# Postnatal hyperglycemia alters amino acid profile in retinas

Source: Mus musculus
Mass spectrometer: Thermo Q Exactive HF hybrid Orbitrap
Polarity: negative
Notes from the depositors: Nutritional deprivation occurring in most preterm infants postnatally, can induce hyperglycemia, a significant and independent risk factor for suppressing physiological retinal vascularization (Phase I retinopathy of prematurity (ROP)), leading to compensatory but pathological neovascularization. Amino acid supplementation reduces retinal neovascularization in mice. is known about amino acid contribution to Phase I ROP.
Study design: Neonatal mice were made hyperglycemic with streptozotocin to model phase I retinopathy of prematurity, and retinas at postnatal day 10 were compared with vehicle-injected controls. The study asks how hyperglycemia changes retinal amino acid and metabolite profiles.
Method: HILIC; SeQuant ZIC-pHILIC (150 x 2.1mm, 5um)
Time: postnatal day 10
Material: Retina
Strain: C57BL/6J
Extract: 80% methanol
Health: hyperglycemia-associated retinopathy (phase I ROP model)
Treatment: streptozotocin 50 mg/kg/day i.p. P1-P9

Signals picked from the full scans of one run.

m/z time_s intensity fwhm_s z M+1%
132.9856 781 4.6e5 7 - -
412.8819 781 2.1e5 28 - -
230.9905 782 6.7e5 16 1 4
133.0128 784 5.2e7 15 1 4
275.0213 784 2.3e5 9 - -
266.9673 784 1.7e5 15 - -
115.0024 785 3.9e6 15 1 3
168.9897 785 4.6e5 13 1 4
96.9593 785 3.8e5 15 - -
71.0126 785 1.8e5 15 - -
96.9518 785 1.8e5 7 - -
96.9510 788 2.1e5 11 - -
133.0411 789 4.3e5 9 - -
314.9051 789 2.1e5 40 - -
445.0528 794 6.7e5 13 1 11
289.0327 794 5.6e5 14 1 7
505.9884 796 4.3e5 19 1 9
387.0098 796 2.0e5 14 1 10
334.8793 797 2.2e5 41 1 7
96.9591 798 5.6e5 30 - -
319.0432 798 1.6e5 14 1 10
254.9128 803 5.7e5 29 - -
565.0477 806 5.2e6 17 1 15
402.9946 806 1.4e6 16 1 9
282.0199 806 2.6e5 16 - -
560.1406 806 2.2e5 14 1 20
179.0551 807 5.0e6 15 1 0
277.0326 807 9.5e5 14 1 5
180.0585 807 3.2e5 14 1 15
395.0636 807 3.1e5 11 1 13
314.0185 807 3.1e5 17 1 8
135.0286 810 7.2e6 18 1 4
207.0137 810 3.5e6 17 1 6
221.0595 810 3.4e5 14 1 8
174.9459 811 3.6e5 62 - -
189.0508 812 2.3e5 13 - -
404.0137 812 1.8e5 14 1 13
195.9912 815 1.9e6 14 1 4
124.0062 815 1.0e6 14 1 2
152.0012 815 4.5e5 12 1 3
460.0275 816 4.7e5 14 - -
362.0503 818 8.0e6 15 1 11
180.5207 818 6.4e5 14 1 2
184.9847 820 2.6e5 39 - -
384.0325 820 1.7e5 15 1 11
500.0829 822 2.1e5 10 1 16
401.0597 828 3.2e6 17 - -
303.0830 832 7.9e6 15 1 11
285.0725 832 9.5e5 15 1 11
151.0369 832 5.7e5 12 2 10
259.0220 832 5.7e5 17 1 7
402.0633 832 3.5e5 17 1 20
106.0398 832 3.2e5 12 1 4
607.1744 832 3.0e5 11 1 26
275.0882 833 8.1e5 14 1 9
459.0657 833 2.1e5 11 1 14
489.0764 833 1.6e5 16 1 18
425.0805 836 3.6e5 14 1 12
289.0675 847 5.0e5 12 1 9
535.0846 847 2.1e5 15 2 35
191.0188 857 5.2e5 92 - -
236.0229 859 5.9e5 12 1 7
209.0295 865 2.0e5 30 1 6
205.0345 866 2.5e5 14 1 6
166.9740 867 3.5e5 14 1 2
611.1449 872 2.3e6 13 1 21
305.0683 872 1.1e6 15 2 21
106.0398 872 1.6e5 5 - -
247.0567 873 2.0e5 13 1 10
88.9868 874 1.5e6 17 1 2
261.0724 874 2.8e5 13 1 10
204.9981 878 2.6e5 16 1 6
194.9354 881 3.4e5 8 - -
174.9364 883 4.3e5 22 - -
96.9758 883 2.0e5 6 - -
302.9659 883 1.6e5 9 1 6
96.9416 885 2.2e5 5 - -
442.0167 886 5.3e5 18 1 10
336.0157 889 2.5e5 18 1 8
96.9587 890 2.9e7 16 1 0
194.9264 890 1.9e7 16 1 0
195.9259 890 2.7e5 14 - -
314.8765 890 2.1e5 13 - -
176.9159 890 1.9e5 14 - -
129.0181 891 5.9e5 16 1 5
97.9582 891 2.1e5 16 - -
173.0081 893 2.3e6 14 1 5
118.9408 893 3.9e5 25 - -
85.0283 893 1.9e5 14 1 5
216.9086 894 9.0e5 19 - -
336.8585 894 1.7e5 16 - -
194.9352 898 2.4e5 8 - -
288.9867 899 4.6e5 7 1 6
294.9929 901 2.6e5 15 1 6
111.0075 906 6.9e5 29 1 4
191.0186 907 1.8e7 33 1 7
230.5291 920 2.9e5 14 1 2
462.0667 920 2.5e5 14 1 13
106.0398 921 2.9e5 15 1 4
172.9570 997 5.3e5 75 - -
